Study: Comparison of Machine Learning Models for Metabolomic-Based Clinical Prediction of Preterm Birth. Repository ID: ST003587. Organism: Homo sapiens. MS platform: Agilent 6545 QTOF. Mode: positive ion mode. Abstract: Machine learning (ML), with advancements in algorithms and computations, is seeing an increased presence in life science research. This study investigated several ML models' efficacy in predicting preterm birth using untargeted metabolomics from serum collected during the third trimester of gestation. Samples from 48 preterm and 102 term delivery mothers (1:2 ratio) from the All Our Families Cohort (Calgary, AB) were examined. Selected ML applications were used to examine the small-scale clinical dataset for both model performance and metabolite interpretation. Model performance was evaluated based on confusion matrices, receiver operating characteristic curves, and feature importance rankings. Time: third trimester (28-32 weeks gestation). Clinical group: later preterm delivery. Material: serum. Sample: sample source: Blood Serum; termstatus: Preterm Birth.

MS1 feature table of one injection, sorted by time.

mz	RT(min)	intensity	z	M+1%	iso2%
173.078	3.03	6.5e2	-	-	-
146.118	3.03	5.6e2	-	-	-
100.112	3.03	3.1e2	-	-	-
226.105	3.03	4.6e2	-	-	-
257.149	3.03	4.1e2	-	-	-
147.031	3.04	1.4e3	-	-	-
238.106	3.04	4.3e2	-	-	-
170.081	3.05	5.1e2	-	-	-
176.074	3.05	1.0e3	-	-	-
257.099	3.05	5.9e2	-	-	-
192.063	3.05	5.4e2	-	-	-
265.024	3.05	4.8e2	-	-	-
151.040	3.06	1.3e3	-	-	-
268.115	3.06	1.1e3	-	-	-
271.041	3.06	9.2e2	-	-	-
431.225	3.06	7.6e2	-	-	-
167.068	3.06	6.6e2	-	-	-
91.007	3.06	3.9e2	-	-	-
168.064	3.06	1.4e3	-	-	-
110.010	3.06	8.3e2	-	-	-
130.527	3.07	1.0e3	-	-	-
229.067	3.07	8.9e2	-	-	-
115.961	3.07	2.8e2	-	-	-
376.232	3.08	6.6e2	-	-	-
185.079	3.09	1.4e3	-	-	-
166.085	3.09	1.2e3	-	-	-
239.089	3.09	5.2e2	-	-	-
261.125	3.09	3.5e2	-	-	-
169.097	3.11	5.5e2	-	-	-
263.079	3.12	3.7e2	-	-	-
253.152	3.12	3.3e2	-	-	-
219.053	3.14	1.6e3	-	-	-
183.063	3.14	1.2e3	-	-	-
199.058	3.14	7.3e2	-	-	-
87.028	3.14	5.5e2	-	-	-
243.083	3.15	8.0e2	-	-	-
224.090	3.16	4.9e2	-	-	-
107.541	3.16	4.2e2	-	-	-
332.206	3.16	6.9e2	-	-	-
88.952	3.16	3.1e2	-	-	-
213.073	3.18	1.5e3	-	-	-
227.139	3.18	1.5e3	-	-	-
258.206	3.19	1.2e3	-	-	-
130.007	3.19	3.6e2	-	-	-
173.030	3.19	3.4e2	-	-	-
193.084	3.19	4.6e2	-	-	-
185.128	3.20	8.1e2	-	-	-
146.118	3.20	6.5e2	-	-	-
100.112	3.20	3.7e2	-	-	-
69.495	3.20	3.1e2	-	-	-
319.161	3.21	3.5e2	-	-	-
201.074	3.22	3.9e2	-	-	-
194.935	3.22	3.1e2	-	-	-
189.073	3.22	3.5e2	-	-	-
208.095	3.23	7.6e2	-	-	-
164.920	3.23	3.4e2	-	-	-
165.053	3.24	5.2e2	-	-	-
261.121	3.24	7.7e2	-	-	-
143.071	3.24	6.1e2	-	-	-
214.143	3.24	3.4e2	-	-	-
144.985	3.24	2.8e2	-	-	-
237.084	3.25	3.6e2	-	-	-
140.143	3.26	1.1e3	-	-	-
276.143	3.26	7.6e2	-	-	-
88.510	3.26	3.8e2	-	-	-
323.156	3.26	3.7e2	-	-	-
196.095	3.26	3.2e2	-	-	-
175.034	3.26	3.0e2	-	-	-
140.107	3.27	8.3e2	-	-	-
303.140	3.27	5.0e2	-	-	-
220.146	3.27	4.3e2	-	-	-
404.214	3.27	3.7e2	-	-	-
185.114	3.28	5.5e2	-	-	-
209.079	3.30	7.9e2	-	-	-
250.104	3.30	4.7e2	-	-	-
194.079	3.31	4.3e2	-	-	-
181.083	3.31	1.5e3	-	-	-
191.092	3.31	6.5e2	-	-	-
69.495	3.32	2.8e2	-	-	-
280.128	3.32	4.8e2	-	-	-
199.058	3.33	4.5e2	-	-	-
231.169	3.34	4.2e2	-	-	-
195.113	3.34	3.4e2	-	-	-
171.063	3.34	3.0e2	-	-	-
130.008	3.34	2.9e2	-	-	-
195.074	3.34	9.8e2	-	-	-
305.146	3.35	1.1e3	-	-	-
243.083	3.35	7.5e2	-	-	-
124.008	3.35	3.7e2	-	-	-
111.044	3.35	3.0e2	-	-	-
111.081	3.35	2.9e2	-	-	-
109.064	3.35	6.4e2	-	-	-
182.078	3.35	5.6e2	-	-	-
264.038	3.35	4.3e2	-	-	-
103.529	3.35	4.1e2	-	-	-
151.036	3.35	3.3e2	-	-	-
167.997	3.36	7.7e2	-	-	-
145.086	3.36	7.2e2	-	-	-
268.117	3.36	7.2e2	-	-	-
173.019	3.36	6.6e2	-	-	-
